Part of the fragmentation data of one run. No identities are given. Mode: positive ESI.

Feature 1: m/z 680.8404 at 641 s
117.096, 68
186.131, 53
375.249, 68
380.260, 67
431.790, 56
447.310, 62
459.319, 52
460.318, 100
467.828, 67
489.345, 57
503.339, 52
505.355, 88
549.382, 59
678.479, 65

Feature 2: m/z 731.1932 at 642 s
175.141, 3
366.244, 3
395.265, 3
504.339, 3
562.884, 3
682.165, 4
682.491, 5
682.827, 11
683.496, 6
692.971, 3
727.489, 3
728.188, 3
729.205, 5
731.193, 100

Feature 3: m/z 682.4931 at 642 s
409.283, 1
431.301, 2
433.295, 1
447.312, 2
448.313, 2
460.321, 2
489.341, 1
491.341, 2
505.352, 2
518.363, 2
563.401, 1
607.427, 1
665.475, 1
682.493, 100

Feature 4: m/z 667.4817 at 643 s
115.079, 2
186.134, 3
331.223, 3
351.236, 2
380.260, 2
389.267, 3
409.286, 2
447.311, 3
467.327, 3
503.351, 2
505.353, 4
583.416, 2
621.446, 2
667.482, 100

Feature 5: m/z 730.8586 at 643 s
347.220, 3
361.237, 3
389.267, 2
431.291, 2
431.809, 2
447.308, 2
489.345, 2
563.399, 2
682.163, 3
682.492, 7
682.827, 6
683.160, 3
711.496, 2
730.860, 100

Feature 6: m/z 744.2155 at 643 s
186.134, 41
352.226, 41
410.276, 64
433.294, 42
447.314, 51
449.290, 70
468.316, 59
555.386, 41
696.831, 68
697.166, 56
740.526, 100
740.860, 58
741.196, 58
741.526, 42

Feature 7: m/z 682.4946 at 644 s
373.249, 1
375.254, 1
389.265, 1
409.285, 1
431.300, 1
438.301, 1
447.310, 1
467.330, 1
489.343, 1
563.409, 1
583.418, 1
665.475, 1
679.485, 1
682.495, 100

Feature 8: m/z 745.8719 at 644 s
389.270, 2
409.291, 2
410.271, 2
447.314, 2
468.318, 2
505.361, 2
526.371, 1
555.386, 2
555.882, 2
563.402, 2
584.410, 2
679.491, 2
739.514, 1
745.871, 100

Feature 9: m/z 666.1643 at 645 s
351.243, 80
371.259, 65
380.261, 51
389.266, 54
409.285, 79
429.299, 53
447.311, 90
467.327, 59
496.350, 66
505.357, 100
525.373, 65
525.872, 53
563.406, 75
621.446, 66

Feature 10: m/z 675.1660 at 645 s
175.141, 61
373.252, 49
375.252, 60
380.267, 95
389.271, 62
402.782, 55
409.284, 67
433.298, 72
438.306, 49
447.310, 55
467.325, 100
497.364, 51
505.358, 73
563.396, 60

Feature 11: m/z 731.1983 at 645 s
347.222, 2
409.288, 2
446.306, 1
447.315, 2
504.352, 2
505.357, 2
533.377, 1
667.820, 2
679.493, 1
682.165, 2
682.495, 2
682.843, 2
695.489, 1
731.198, 100

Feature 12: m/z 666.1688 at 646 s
117.096, 38
371.257, 40
380.263, 48
409.288, 66
409.789, 43
438.310, 76
447.315, 100
467.327, 49
467.829, 40
496.353, 37
505.362, 37
525.378, 35
563.406, 63
621.448, 51

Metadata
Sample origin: Mus musculus
Instrument: maXis
Study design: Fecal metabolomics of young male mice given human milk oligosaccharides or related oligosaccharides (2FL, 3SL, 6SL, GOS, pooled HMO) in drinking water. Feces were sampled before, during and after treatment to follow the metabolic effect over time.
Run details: treatment stage: Pre-treatment; method: C18 reverse phase, positive ESI LC-MS/MS; treatment: drinking water only (control); time: d1 before treatment; material: feces
Repository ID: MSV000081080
